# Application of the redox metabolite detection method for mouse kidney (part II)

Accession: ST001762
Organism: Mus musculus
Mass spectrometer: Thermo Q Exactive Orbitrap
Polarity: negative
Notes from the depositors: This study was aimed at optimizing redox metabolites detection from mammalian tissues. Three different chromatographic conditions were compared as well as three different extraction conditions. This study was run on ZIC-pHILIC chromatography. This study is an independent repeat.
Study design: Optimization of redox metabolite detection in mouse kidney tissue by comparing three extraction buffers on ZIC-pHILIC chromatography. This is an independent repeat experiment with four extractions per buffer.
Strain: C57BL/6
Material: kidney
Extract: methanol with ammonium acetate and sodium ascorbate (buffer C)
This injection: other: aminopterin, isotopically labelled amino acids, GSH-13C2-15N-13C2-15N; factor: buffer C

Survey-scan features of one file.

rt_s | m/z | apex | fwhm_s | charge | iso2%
8 | 135.971 | 6.5e5 | 9 | - | -
14 | 135.971 | 6.3e5 | 6 | - | -
14 | 114.936 | 1.7e5 | 85 | - | -
14 | 94.993 | 9.6e4 | 6 | - | -
18 | 106.041 | 1.8e5 | 9 | - | -
26 | 135.971 | 6.2e5 | 16 | - | -
26 | 76.970 | 5.2e5 | 39 | - | -
29 | 91.022 | 5.8e5 | 22 | - | -
29 | 94.993 | 9.8e4 | 49 | - | -
32 | 143.108 | 8.0e5 | 9 | - | -
39 | 116.960 | 7.2e5 | 28 | - | -
41 | 166.054 | 5.1e5 | 39 | - | -
41 | 172.958 | 5.0e5 | 79 | - | -
41 | 232.925 | 1.5e5 | 4 | - | -
41 | 154.947 | 7.9e4 | 57 | - | -
44 | 96.977 | 2.6e5 | 25 | - | -
45 | 135.971 | 6.7e5 | 27 | - | -
53 | 89.024 | 2.6e5 | 16 | - | -
54 | 151.040 | 2.1e5 | 64 | - | -
56 | 96.977 | 2.6e5 | 9 | - | -
57 | 89.024 | 2.5e5 | 12 | - | -
62 | 91.022 | 6.0e5 | 25 | - | -
68 | 116.960 | 6.6e5 | 24 | - | -
69 | 166.054 | 4.8e5 | 19 | - | -
72 | 96.977 | 2.8e5 | 22 | - | -
75 | 135.971 | 6.4e5 | 10 | - | -
81 | 146.966 | 2.0e5 | 73 | - | -
84 | 135.971 | 6.5e5 | 14 | - | -
84 | 122.968 | 3.7e5 | 75 | - | -
90 | 91.022 | 6.1e5 | 33 | - | -
90 | 166.054 | 5.3e5 | 9 | - | -
93 | 116.960 | 7.8e5 | 27 | - | -
93 | 135.971 | 6.2e5 | 7 | - | -
95 | 320.896 | 1.1e5 | 87 | - | -
98 | 96.977 | 3.0e5 | 12 | - | -
101 | 105.936 | 2.0e5 | 102 | - | -
102 | 107.934 | 1.2e5 | 51 | - | -
104 | 461.249 | 7.3e5 | 8 | 2 | -
104 | 769.507 | 4.4e5 | 7 | - | -
104 | 585.435 | 2.2e5 | 6 | 1 | -
104 | 128.035 | 1.8e5 | 72 | - | -
104 | 96.170 | 1.4e5 | 6 | - | -
105 | 462.257 | 5.8e5 | 7 | 1 | -
105 | 463.766 | 8.3e4 | 7 | - | -
105 | 806.502 | 7.3e5 | 10 | 1 | -
105 | 841.508 | 6.8e5 | 9 | 1 | -
105 | 745.506 | 6.7e5 | 9 | - | -
105 | 776.503 | 6.6e5 | 7 | 1 | 20
105 | 857.524 | 5.4e5 | 7 | 1 | -
105 | 771.522 | 5.2e5 | 12 | - | -
105 | 881.523 | 4.9e5 | 7 | 1 | -
105 | 793.507 | 4.2e5 | 7 | 1 | -
105 | 390.745 | 4.1e5 | 6 | - | -
105 | 883.538 | 3.9e5 | 6 | 1 | -
105 | 909.554 | 3.8e5 | 9 | 1 | -
105 | 839.493 | 3.1e5 | 6 | 1 | -
105 | 402.746 | 2.8e5 | 6 | 2 | -
105 | 416.761 | 2.3e5 | 7 | 1 | -
105 | 485.249 | 2.1e5 | 7 | 2 | -
105 | 486.256 | 2.0e5 | 6 | 2 | -
105 | 475.264 | 2.0e5 | 4 | 2 | -
105 | 830.501 | 1.5e5 | 6 | - | -
105 | 404.255 | 1.1e5 | 3 | - | -
105 | 96.168 | 1.1e5 | 6 | - | -
105 | 393.263 | 9.8e4 | 3 | - | -
105 | 792.495 | 8.9e4 | 6 | - | -
105 | 295.228 | 8.6e4 | 4 | - | -
105 | 699.500 | 8.3e4 | 6 | - | -
105 | 96.282 | 7.7e4 | 6 | - | -
106 | 367.358 | 9.5e4 | 11 | - | -
107 | 421.227 | 5.3e5 | 10 | 1 | -
107 | 808.516 | 5.1e5 | 7 | 1 | -
107 | 770.515 | 4.9e5 | 10 | - | -
107 | 473.309 | 4.1e5 | 7 | 1 | -
107 | 627.502 | 3.5e5 | 10 | 1 | 24
107 | 462.759 | 3.4e5 | 7 | - | -
107 | 474.257 | 2.6e5 | 4 | - | -
107 | 945.360 | 2.6e5 | 6 | - | -
107 | 721.506 | 2.0e5 | 6 | - | -
107 | 796.522 | 1.7e5 | 7 | - | -
107 | 434.237 | 1.7e5 | 8 | - | -
107 | 489.277 | 1.4e5 | 6 | - | -
107 | 758.503 | 1.3e5 | 6 | - | -
107 | 473.283 | 1.2e5 | 4 | - | -
107 | 83.060 | 1.2e5 | 7 | - | -
107 | 473.249 | 1.2e5 | 6 | 2 | -
107 | 321.211 | 1.1e5 | 4 | - | -
107 | 83.059 | 9.0e4 | 7 | - | -
107 | 90.062 | 8.5e4 | 6 | - | -
107 | 369.338 | 7.8e4 | 3 | - | -
107 | 469.284 | 7.7e4 | 4 | - | -
108 | 772.532 | 6.1e5 | 19 | - | -
108 | 765.531 | 5.8e5 | 20 | - | -
108 | 788.527 | 5.4e5 | 17 | 1 | -
108 | 397.227 | 4.2e5 | 10 | - | -
108 | 115.040 | 2.8e5 | 66 | - | -
108 | 432.279 | 2.3e5 | 7 | 1 | -
108 | 337.311 | 1.8e5 | 4 | - | -
108 | 784.510 | 1.7e5 | 7 | - | -
108 | 340.232 | 1.5e5 | 10 | - | -
